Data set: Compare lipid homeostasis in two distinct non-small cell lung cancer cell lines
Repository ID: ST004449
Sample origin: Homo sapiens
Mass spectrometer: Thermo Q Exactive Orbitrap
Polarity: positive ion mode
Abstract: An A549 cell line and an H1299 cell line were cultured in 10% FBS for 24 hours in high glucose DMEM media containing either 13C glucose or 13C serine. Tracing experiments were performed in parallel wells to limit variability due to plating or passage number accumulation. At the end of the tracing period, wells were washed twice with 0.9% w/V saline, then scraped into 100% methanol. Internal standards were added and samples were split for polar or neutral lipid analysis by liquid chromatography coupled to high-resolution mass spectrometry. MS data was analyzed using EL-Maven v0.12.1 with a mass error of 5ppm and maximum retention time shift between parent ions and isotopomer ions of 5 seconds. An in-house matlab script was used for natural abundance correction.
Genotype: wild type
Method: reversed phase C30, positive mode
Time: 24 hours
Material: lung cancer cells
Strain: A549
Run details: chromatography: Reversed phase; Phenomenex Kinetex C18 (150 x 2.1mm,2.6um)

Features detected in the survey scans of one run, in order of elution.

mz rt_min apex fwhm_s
707.5337 18.02 3.0e5 10
715.6907 18.02 2.9e5 6
653.5507 18.02 2.8e5 6
756.6970 18.02 2.8e5 20
448.2902 18.03 1.1e6 21
464.3733 18.03 9.8e5 19
793.5568 18.03 5.0e5 8
754.7392 18.03 1.9e5 10
498.4707 18.03 1.9e5 8
253.0775 18.03 1.9e5 22
1146.3265 18.05 6.5e5 6
1175.3585 18.05 4.4e5 4
999.8700 18.05 3.3e5 10
225.1958 18.05 2.5e5 11
1174.3572 18.05 2.2e5 6
851.6230 18.05 2.1e5 6
540.3318 18.06 8.5e5 11
763.6741 18.06 8.4e5 12
1147.3278 18.06 8.0e5 5
798.5960 18.06 6.6e5 16
695.5688 18.06 5.7e5 9
583.5080 18.06 5.6e5 8
554.5504 18.06 5.0e5 8
574.3163 18.06 4.1e5 12
783.6218 18.06 4.1e5 11
811.7034 18.06 3.6e5 15
787.6341 18.06 3.4e5 13
704.5987 18.06 3.3e5 6
762.4821 18.06 3.0e5 8
726.5952 18.06 3.0e5 7
463.3889 18.06 2.7e5 12
799.7394 18.06 2.4e5 5
432.2744 18.06 2.2e5 8
297.2418 18.06 2.0e5 15
819.6326 18.08 9.7e5 11
602.4152 18.08 5.4e5 6
506.3474 18.08 4.4e5 14
785.6273 18.08 4.3e5 11
677.5218 18.08 3.9e5 12
703.5740 18.08 3.3e5 8
364.2830 18.08 2.5e5 6
646.6329 18.08 2.3e5 10
361.2729 18.08 2.1e5 10
368.3882 18.08 1.8e5 11
1448.0481 18.09 9.5e5 6
757.5461 18.09 9.2e5 8
779.7237 18.09 4.3e5 4
466.2585 18.09 3.3e5 9
609.5244 18.09 2.9e5 7
772.6937 18.09 2.3e5 10
608.5253 18.09 2.3e5 17
751.6159 18.09 2.1e5 11
818.6296 18.10 6.0e5 9
484.2821 18.10 3.8e5 8
1459.0835 18.10 3.7e5 5
487.2917 18.10 3.0e5 7
801.6095 18.12 8.4e5 23
1477.0723 18.12 4.3e5 7
364.2605 18.12 3.3e5 8
586.5185 18.12 2.4e5 6
783.6427 18.13 1.1e6 5
820.6348 18.13 1.1e6 11
786.7443 18.13 6.1e5 8
502.2925 18.13 5.5e5 8
1474.0619 18.13 5.2e5 5
803.6173 18.13 4.6e5 15
780.5537 18.13 4.5e5 13
757.6962 18.13 3.0e5 15
733.6255 18.13 2.6e5 8
907.6843 18.13 2.5e5 8
791.7347 18.13 2.2e5 11
404.2354 18.13 1.9e5 9
779.6283 18.15 1.2e6 8
860.6161 18.15 5.1e5 10
778.6236 18.15 5.0e5 8
777.6220 18.15 5.0e5 4
772.5253 18.15 4.5e5 9
505.3024 18.15 4.1e5 8
770.7134 18.15 3.7e5 9
775.5378 18.15 2.8e5 7
736.6376 18.15 2.2e5 3
238.0859 18.16 2.3e5 18
546.2854 18.16 2.3e5 19
719.6077 18.17 8.8e5 7
396.4196 18.17 7.6e5 17
366.3726 18.17 4.6e5 22
1094.9610 18.17 4.4e5 11
649.6591 18.17 2.2e5 19
1177.9040 18.19 9.6e5 8
738.7443 18.19 6.2e5 9
1041.9296 18.19 5.4e5 9
1022.9769 18.19 2.9e5 5
672.5257 18.19 2.4e5 15
1000.9053 18.20 4.8e5 4
416.3728 18.20 3.7e5 21
861.6193 18.20 3.5e5 10
1040.9316 18.20 2.4e5 11
1093.9578 18.22 5.8e5 9
814.5574 18.22 5.4e5 13
546.5459 18.22 5.3e5 3
436.3417 18.22 3.0e5 17
371.0539 18.22 2.8e5 5
392.2637 18.22 2.2e5 16
520.5087 18.23 1.0e6 5
538.5190 18.23 8.0e5 6
845.6386 18.23 7.7e5 8
528.5353 18.23 4.6e5 7
532.5486 18.23 3.7e5 5
548.5528 18.23 3.4e5 6
362.2251 18.23 3.1e5 16
550.5595 18.23 2.7e5 4
962.8935 18.23 2.4e5 3
847.6481 18.25 6.5e5 16
844.6379 18.25 6.0e5 10
530.5421 18.25 5.9e5 5
634.5666 18.25 4.3e5 6
850.6578 18.25 3.8e5 8
672.6122 18.25 2.3e5 7
325.3097 18.25 2.3e5 15
629.5498 18.26 1.2e6 6
730.5582 18.26 1.2e6 4
703.5381 18.26 8.2e5 7
742.5384 18.26 7.0e5 8
843.6363 18.26 5.9e5 22
726.5990 18.26 5.6e5 10
529.3032 18.26 5.3e5 8
631.5565 18.26 5.2e5 8
851.6609 18.26 5.1e5 8
780.5908 18.26 4.1e5 6
645.6295 18.26 3.5e5 8
816.5629 18.26 2.2e5 5
729.6115 18.27 8.0e5 8
728.6082 18.27 6.9e5 4
739.6333 18.27 6.1e5 7
725.5974 18.27 4.3e5 9
1513.2116 18.29 9.0e5 7
632.5599 18.29 7.6e5 8
727.6038 18.29 7.0e5 8
1520.2410 18.29 5.5e5 6
1743.4508 18.29 4.1e5 9
371.3151 18.29 3.5e5 8
1497.1561 18.30 1.1e6 8
1494.1430 18.30 6.8e5 7
526.2924 18.30 5.8e5 7
1746.4590 18.33 5.2e5 7
954.6134 18.34 5.5e5 12
220.7618 18.34 3.3e5 8
741.5551 18.36 8.1e5 7
805.5967 18.36 6.6e5 7
704.5598 18.36 6.2e5 8
849.6566 18.36 6.0e5 22
798.5410 18.36 4.2e5 12
807.6032 18.36 4.2e5 6
396.4190 18.38 2.5e5 7
809.6774 18.40 4.7e5 10
848.6572 18.40 4.6e5 6
957.6230 18.40 4.3e5 10
980.6297 18.41 5.3e5 5
1599.2033 18.41 5.1e5 12
1568.2512 18.41 4.7e5 8
851.6652 18.41 3.4e5 9
808.5809 18.43 9.9e5 7
776.5613 18.43 8.9e5 7
692.5221 18.43 5.5e5 5
695.6924 18.43 4.3e5 7
850.6633 18.43 3.1e5 7
609.5629 18.43 2.8e5 5
658.6243 18.44 8.8e5 9
613.5660 18.44 8.1e5 7
779.5704 18.44 7.4e5 5
865.6409 18.44 6.6e5 8
1570.1746 18.44 4.9e5 7
1482.1274 18.44 4.1e5 3
546.2846 18.44 2.5e5 5
867.6478 18.45 8.0e5 12
1582.2194 18.45 6.4e5 6
1585.2295 18.45 4.8e5 9
1589.2480 18.45 3.6e5 6
1248.5541 18.45 3.3e5 7
756.5624 18.45 2.8e5 7
998.8933 18.47 7.2e5 7
603.5342 18.47 6.7e5 8
862.6309 18.47 5.6e5 12
1220.3445 18.47 5.1e5 5
1507.1416 18.47 5.0e5 6
1504.1281 18.47 4.6e5 6
1602.2160 18.47 3.6e5 10
736.6025 18.47 3.5e5 12
1249.3772 18.47 3.5e5 3
1478.1169 18.47 3.1e5 5
757.5955 18.50 1.3e6 10
754.5875 18.50 8.0e5 7
606.5447 18.50 6.3e5 9
577.5183 18.50 5.5e5 10
766.5354 18.50 3.9e5 7
1509.1494 18.50 3.4e5 5
608.5241 18.50 3.1e5 14
691.5382 18.50 2.3e5 4
759.6039 18.51 1.0e6 8
753.5858 18.51 8.3e5 7
997.8898 18.51 7.2e5 9
604.5374 18.51 3.5e5 6
844.6427 18.51 3.0e5 11
891.6576 18.51 2.8e5 8
709.5842 18.51 2.7e5 8
756.5943 18.52 1.1e6 9
688.5274 18.52 6.4e5 7
706.5739 18.52 5.9e5 10
893.6651 18.52 4.9e5 7
1534.1520 18.52 3.2e5 5
1491.1046 18.52 3.1e5 4
734.5930 18.52 2.6e5 4
735.5999 18.54 7.7e5 11
1515.1061 18.54 6.7e5 5
829.6668 18.54 5.7e5 10
719.6198 18.54 5.0e5 12
1518.1158 18.54 4.1e5 6
1528.1313 18.54 3.8e5 10
1554.1398 18.54 3.8e5 5
814.5570 18.54 3.0e5 25
1486.0827 18.54 2.7e5 3
1489.0975 18.54 2.6e5 7
737.6049 18.54 2.4e5 7
747.6138 18.55 6.5e5 4
1044.9547 18.55 3.7e5 28
714.5434 18.55 3.4e5 7
806.5079 18.55 2.6e5 5
785.6115 18.56 8.9e5 7
1531.1375 18.56 5.6e5 5
1512.0980 18.56 5.5e5 4
772.7266 18.56 5.1e5 27
1380.1889 18.56 4.2e5 9
401.3523 18.56 2.1e5 15
797.5808 18.58 9.7e5 12
630.5439 18.58 4.4e5 7
727.6720 18.59 2.7e5 9
695.6931 18.59 2.5e5 13
800.5918 18.61 4.1e5 8
752.5972 18.61 3.8e5 7
711.5884 18.61 2.1e5 6
368.3883 18.61 2.0e5 8
760.7207 18.62 5.3e5 42
788.5451 18.62 2.5e5 20
515.4128 18.63 9.6e5 7
792.5665 18.63 9.0e5 19
803.6008 18.63 3.7e5 6
999.8700 18.63 2.7e5 44
815.5588 18.63 2.4e5 26
582.5933 18.65 1.2e6 7
532.4397 18.65 9.4e5 7
801.5956 18.65 3.4e5 10
805.6091 18.65 2.6e5 8
1021.8316 18.65 2.0e5 14
583.5967 18.66 7.6e5 7
606.5090 18.66 3.9e5 6
1016.9238 18.66 2.8e5 21
813.5479 18.66 2.7e5 15
757.6990 18.66 2.3e5 8
619.6148 18.66 2.0e5 10
384.2742 18.66 1.9e5 9
696.6489 18.68 4.0e5 9
607.5656 18.68 3.6e5 9
684.6383 18.68 3.0e5 9
694.4961 18.68 2.8e5 23
327.0777 18.68 2.5e5 46
367.3762 18.68 2.1e5 13
1010.9707 18.68 1.9e5 17
818.6034 18.69 4.3e5 9
656.6148 18.69 3.0e5 12
265.2524 18.69 2.5e5 15
630.5925 18.69 2.0e5 6
812.5430 18.70 3.9e5 24
605.5501 18.70 3.1e5 19
734.6957 18.70 2.7e5 49
672.5263 18.70 1.9e5 11
796.7115 18.72 2.5e5 38
748.5251 18.73 2.0e5 5
731.5599 18.75 4.9e5 5
809.6518 18.75 3.9e5 11
754.7389 18.75 2.7e5 5
1032.9460 18.75 2.7e5 47
862.6314 18.76 4.8e5 8
1057.2780 18.76 2.0e5 7
888.6471 18.76 1.9e5 6
820.6455 18.78 5.3e5 10
829.6739 18.78 4.9e5 12
798.5412 18.78 4.5e5 6
389.0644 18.78 3.0e5 38
1059.9743 18.78 2.6e5 4
801.5526 18.78 2.5e5 6
388.3780 18.78 2.4e5 32
1427.2623 18.78 2.0e5 8
1382.2043 18.79 6.5e5 10
791.6575 18.79 5.2e5 14
710.5180 18.79 4.2e5 91
757.6137 18.79 3.8e5 11
786.2529 18.79 3.6e5 5
765.6407 18.79 2.3e5 13
297.2421 18.79 2.2e5 48
396.4197 18.79 1.9e5 23
811.6611 18.79 1.9e5 9
748.5847 18.80 9.9e5 10
784.6342 18.80 9.1e5 15
822.6478 18.80 7.6e5 13
761.6261 18.80 5.0e5 5
828.6693 18.80 4.8e5 13
787.2534 18.80 4.4e5 4
759.6199 18.80 4.1e5 7
738.7449 18.80 3.0e5 59
791.7344 18.80 2.6e5 15
540.5348 18.80 1.9e5 7
825.6598 18.82 1.2e6 10
840.6374 18.82 1.1e6 15
789.6506 18.82 1.0e6 13
783.6309 18.82 1.0e6 12
806.6383 18.82 5.5e5 14
845.6548 18.82 5.3e5 11
1362.2359 18.82 3.2e5 7
851.6712 18.82 2.6e5 14
830.6756 18.82 2.5e5 16
710.6557 18.82 2.0e5 15
816.5723 18.82 1.9e5 18
1294.3650 18.83 4.3e5 6
673.6434 18.83 2.1e5 19
727.6075 18.85 7.5e5 19
982.8620 18.85 6.8e5 18
1322.3958 18.85 3.7e5 4
849.6653 18.85 2.1e5 23
1025.8864 18.86 3.7e5 12
797.5811 18.88 1.2e6 7
799.5903 18.88 8.8e5 10
790.6534 18.88 4.2e5 15
719.6221 18.88 2.3e5 5
726.6016 18.89 1.2e6 14
773.5789 18.89 1.0e6 9
1026.9197 18.89 5.9e5 17
759.6756 18.89 3.7e5 25
807.6417 18.89 2.9e5 14
676.5282 18.89 2.6e5 6
722.5271 18.89 2.4e5 36
679.6697 18.89 2.0e5 26
793.6632 18.89 1.9e5 11
766.5714 18.90 4.0e5 9
823.6343 18.90 3.3e5 9
505.5092 18.90 2.3e5 5
750.5421 18.90 2.0e5 8
724.5253 18.92 8.3e5 6
585.5352 18.92 2.3e5 51
729.6710 18.93 9.8e5 40
709.5656 18.93 7.9e5 8
561.5233 18.93 3.1e5 9
1405.0820 18.93 2.4e5 5
961.8913 18.93 2.2e5 10
462.2962 18.93 1.8e5 5
820.6176 18.95 1.0e6 8
710.5696 18.95 8.2e5 8
740.5565 18.95 3.7e5 9
799.6440 18.95 2.7e5 5
719.6032 18.95 2.4e5 10
1380.1869 18.95 2.4e5 15
1454.0928 18.96 3.6e5 4
646.6308 18.96 3.3e5 14
1457.1025 18.96 3.3e5 5
966.8676 18.96 2.0e5 13
574.3163 18.98 5.8e5 32
679.4314 18.98 5.5e5 9
724.4886 18.98 5.1e5 5
824.6156 18.98 4.1e5 7
826.6291 18.98 3.6e5 9
507.3506 18.98 2.8e5 17
711.6390 18.98 1.9e5 22
729.6179 18.99 1.2e6 12
778.5739 18.99 1.1e6 11
739.6532 18.99 6.1e5 11
741.6585 18.99 5.9e5 11
1507.1170 18.99 5.3e5 5
1504.1107 18.99 5.0e5 4
466.2587 18.99 4.9e5 19
782.5654 18.99 4.7e5 5
867.6541 18.99 4.6e5 26
829.6398 18.99 2.3e5 14
1000.8719 18.99 2.1e5 14
487.2922 18.99 2.0e5 4
743.6684 19.00 5.0e5 9
795.7086 19.00 3.6e5 38
965.8640 19.00 3.2e5 21
450.2847 19.00 2.3e5 21
392.2907 19.00 2.0e5 7
814.7758 19.00 1.9e5 14
721.7180 19.02 6.4e5 8
541.3353 19.02 4.8e5 20
864.6456 19.02 4.4e5 26
611.5398 19.02 3.4e5 6
780.5806 19.02 2.9e5 10
1364.2514 19.02 2.5e5 7
790.5157 19.02 2.1e5 8
735.6397 19.03 1.2e6 10
1384.2196 19.03 7.6e5 7
869.6643 19.03 5.0e5 14
740.6577 19.03 4.3e5 9
